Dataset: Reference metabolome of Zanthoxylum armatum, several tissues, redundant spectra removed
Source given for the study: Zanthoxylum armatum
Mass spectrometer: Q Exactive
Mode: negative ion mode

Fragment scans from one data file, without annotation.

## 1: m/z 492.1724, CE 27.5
[59.014, 116], [61.988, 1000], [161.024, 31], [287.020, 64], [315.015, 174], [316.022, 41], [330.038, 100], [331.046, 56]

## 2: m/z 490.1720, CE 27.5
[61.988, 631], [78.959, 147], [109.030, 75], [123.009, 99], [124.016, 77], [147.045, 45], [151.040, 40], [162.032, 47]
[163.040, 360], [177.056, 107], [193.051, 46], [211.134, 41], [293.212, 96], [298.085, 84], [343.081, 51], [358.106, 619]
[427.176, 1000], [428.179, 73]

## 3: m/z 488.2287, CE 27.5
[59.014, 426], [130.030, 95], [132.046, 1000], [133.049, 32], [173.048, 556]

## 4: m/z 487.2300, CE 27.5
[61.988, 1000]

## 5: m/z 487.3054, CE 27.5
[59.014, 12], [71.014, 12], [85.029, 10], [96.934, 7], [116.072, 7], [135.045, 17], [181.087, 12], [293.331, 7]
[451.325, 19], [487.305, 1000]

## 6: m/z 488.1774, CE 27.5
[59.014, 48], [61.988, 1000]

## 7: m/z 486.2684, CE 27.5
[88.040, 539], [337.217, 1000], [338.221, 69], [486.268, 171]

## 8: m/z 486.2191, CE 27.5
[59.014, 46], [61.988, 1000]

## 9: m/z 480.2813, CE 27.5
[61.988, 1000], [283.264, 31]

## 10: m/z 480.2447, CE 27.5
[61.988, 1000], [275.165, 34]

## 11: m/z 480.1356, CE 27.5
[61.988, 1000]

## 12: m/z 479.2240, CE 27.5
[69.084, 809], [94.961, 881], [394.995, 935], [412.142, 1000], [419.404, 863], [420.227, 845]

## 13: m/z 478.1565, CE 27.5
[59.014, 36], [61.988, 1000]

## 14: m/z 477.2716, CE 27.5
[59.014, 1000], [119.050, 57]

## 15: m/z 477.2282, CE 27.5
[93.035, 60], [121.030, 485], [135.045, 55], [163.040, 32], [176.048, 41], [340.095, 1000], [341.102, 317]

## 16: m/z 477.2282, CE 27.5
[93.035, 79], [121.030, 657], [135.045, 98], [163.040, 55], [176.048, 59], [340.095, 1000], [341.102, 346]

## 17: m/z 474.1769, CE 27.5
[61.988, 1000]

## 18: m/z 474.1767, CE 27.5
[61.988, 1000]

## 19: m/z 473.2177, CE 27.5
[59.014, 1000]

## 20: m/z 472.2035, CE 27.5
[59.014, 191], [61.988, 1000]

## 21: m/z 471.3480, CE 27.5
[59.014, 8], [61.988, 5], [423.325, 7], [471.348, 1000]

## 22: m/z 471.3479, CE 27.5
[59.014, 5], [471.348, 1000]

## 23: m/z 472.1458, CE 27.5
[61.988, 1000]

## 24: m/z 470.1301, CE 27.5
[61.988, 939], [105.034, 52], [133.030, 138], [134.037, 262], [135.045, 110], [162.032, 62], [177.019, 37], [231.102, 323]
[275.092, 1000], [276.095, 60], [407.137, 64]

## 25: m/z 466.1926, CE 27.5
[61.988, 1000]

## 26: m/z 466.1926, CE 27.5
[61.988, 1000]

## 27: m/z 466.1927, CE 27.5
[59.014, 37], [61.988, 1000], [96.960, 51], [165.002, 31], [177.997, 43], [191.005, 34], [191.056, 81], [192.012, 186]
[248.038, 387], [292.028, 155]

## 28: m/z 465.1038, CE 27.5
[57.034, 116], [109.030, 104], [125.025, 1000], [137.025, 132], [139.040, 179], [151.004, 105], [152.012, 169], [153.019, 261]
[165.019, 419], [183.030, 336], [259.061, 126], [275.056, 91], [285.041, 277], [303.051, 113], [319.046, 120], [437.108, 182]
[447.095, 96], [465.099, 881]

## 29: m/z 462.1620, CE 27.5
[59.014, 278], [61.988, 1000], [271.025, 59], [300.028, 111]

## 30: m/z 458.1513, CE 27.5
[61.988, 1000]

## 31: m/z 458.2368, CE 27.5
[60.009, 682], [337.217, 1000], [338.221, 87], [458.237, 198]

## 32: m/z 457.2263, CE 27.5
[99.926, 56], [100.934, 44], [115.921, 1000], [116.921, 38], [116.929, 56], [172.955, 51], [457.226, 66]

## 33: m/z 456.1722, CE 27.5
[61.988, 1000]

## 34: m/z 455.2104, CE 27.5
[99.926, 46], [100.934, 31], [115.921, 1000], [116.921, 38], [116.929, 59], [172.955, 62], [455.211, 62]

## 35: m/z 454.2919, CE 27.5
[61.988, 1000]

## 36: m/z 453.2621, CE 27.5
[61.988, 1000], [77.888, 295], [78.959, 346], [115.890, 319], [206.176, 323], [235.949, 307], [269.247, 369], [453.259, 385]

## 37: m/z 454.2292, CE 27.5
[61.988, 1000]

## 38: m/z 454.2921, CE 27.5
[61.988, 1000]

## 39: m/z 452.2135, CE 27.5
[59.014, 77], [61.988, 1000]

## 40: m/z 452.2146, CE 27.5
[61.988, 1000], [342.070, 47]

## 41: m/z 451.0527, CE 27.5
[96.960, 1000], [135.045, 38], [179.035, 39], [191.056, 158], [353.088, 76]

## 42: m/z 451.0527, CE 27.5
[96.960, 1000], [191.056, 400], [353.088, 74]

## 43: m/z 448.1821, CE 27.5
[59.014, 106], [61.988, 1000], [187.076, 36], [275.092, 91]

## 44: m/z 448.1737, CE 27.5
[61.988, 1000], [173.046, 44], [301.032, 70], [302.037, 47], [328.055, 57], [358.066, 36]

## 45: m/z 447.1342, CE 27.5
[78.959, 361], [96.970, 24], [109.030, 22], [136.017, 38], [137.025, 37], [149.001, 172], [151.040, 67], [162.032, 25]
[163.040, 57], [177.056, 23], [179.012, 22], [179.035, 26], [300.028, 29], [301.035, 22], [327.051, 44], [342.111, 117]
[411.181, 222], [447.135, 1000]

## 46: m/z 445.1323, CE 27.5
[99.926, 320], [100.934, 45], [115.921, 1000], [116.921, 38], [141.936, 32], [177.019, 36], [192.043, 49], [207.066, 57]
[262.965, 39], [277.217, 51], [307.999, 51]

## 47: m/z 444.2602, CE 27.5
[61.988, 1000], [78.959, 38], [277.217, 805]

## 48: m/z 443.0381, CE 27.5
[59.014, 608], [115.025, 89], [117.004, 57], [159.015, 798], [160.016, 50], [201.025, 240], [259.016, 31], [301.026, 1000]
[302.028, 134]

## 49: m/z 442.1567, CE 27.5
[61.988, 1000]

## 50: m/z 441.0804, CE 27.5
[59.014, 38], [61.988, 63], [175.004, 57], [242.022, 55], [258.017, 126], [286.012, 282], [301.036, 91], [314.007, 271]
[329.030, 692], [330.035, 49], [344.054, 624], [345.058, 48], [359.077, 1000], [360.080, 69]

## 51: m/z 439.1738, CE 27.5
[59.014, 145], [62.943, 115], [96.960, 133], [137.025, 115], [143.047, 106], [187.943, 103], [229.044, 140], [439.174, 1000]

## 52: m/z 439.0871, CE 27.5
[78.959, 448], [96.960, 296], [96.970, 1000]

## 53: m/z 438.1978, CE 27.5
[61.988, 1000], [375.202, 87]

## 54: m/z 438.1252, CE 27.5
[61.988, 1000]

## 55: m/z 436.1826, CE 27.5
[59.014, 174], [61.988, 1000]

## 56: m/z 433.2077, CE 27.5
[59.014, 1000]

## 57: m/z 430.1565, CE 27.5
[61.988, 1000]

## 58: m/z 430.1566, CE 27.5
[59.014, 32], [61.988, 1000], [249.040, 44], [279.051, 103], [309.062, 33], [399.093, 37]

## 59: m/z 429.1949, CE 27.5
[99.926, 50], [100.934, 39], [115.921, 1000], [116.921, 41], [116.929, 56], [172.955, 54], [429.195, 55]

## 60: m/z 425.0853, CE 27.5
[121.030, 32], [242.022, 80], [270.017, 607], [271.022, 50], [285.040, 262], [298.012, 80], [313.035, 810], [314.038, 61]
[328.059, 473], [329.061, 38], [343.082, 1000], [344.086, 90], [356.127, 97], [357.132, 32]

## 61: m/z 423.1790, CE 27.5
[59.014, 219], [61.988, 245], [85.029, 95], [93.035, 74], [94.068, 64], [109.029, 74], [137.023, 73], [149.045, 172]
[191.056, 100], [211.077, 139], [247.096, 67], [275.092, 74], [321.067, 69], [423.179, 1000]

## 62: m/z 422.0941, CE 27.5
[59.014, 72], [61.988, 1000], [78.959, 34], [96.960, 56], [96.970, 82]

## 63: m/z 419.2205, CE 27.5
[59.014, 175], [61.988, 1000], [64.997, 98], [322.893, 107]

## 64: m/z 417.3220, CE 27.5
[59.014, 1000]

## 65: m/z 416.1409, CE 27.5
[61.988, 1000], [191.056, 68]

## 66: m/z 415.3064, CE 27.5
[59.014, 1000], [69.179, 61]

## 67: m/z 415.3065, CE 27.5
[59.014, 1000]

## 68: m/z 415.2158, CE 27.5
[59.014, 24], [61.988, 28], [87.009, 48], [275.202, 58], [293.212, 313], [294.216, 29], [309.189, 26], [327.200, 612]
[328.204, 51], [415.216, 1000]

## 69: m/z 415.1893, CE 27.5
[59.014, 1000], [61.988, 943], [116.929, 351], [191.056, 648], [354.830, 326]

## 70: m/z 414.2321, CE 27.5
[86.025, 143], [121.030, 53], [265.218, 46], [275.201, 63], [293.212, 603], [294.216, 63], [327.200, 1000], [328.203, 92]
[357.062, 38], [414.232, 811]

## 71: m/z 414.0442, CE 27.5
[61.989, 76], [133.029, 40], [164.983, 93], [165.991, 72], [183.045, 50], [227.035, 45], [243.030, 35], [255.029, 53]
[271.024, 116], [299.020, 405], [300.023, 35], [314.043, 848], [315.047, 65], [329.066, 1000], [330.070, 97]

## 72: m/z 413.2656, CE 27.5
[59.014, 39], [61.988, 1000]

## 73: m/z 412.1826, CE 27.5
[61.988, 1000]

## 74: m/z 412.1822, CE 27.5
[59.014, 39], [61.988, 1000]
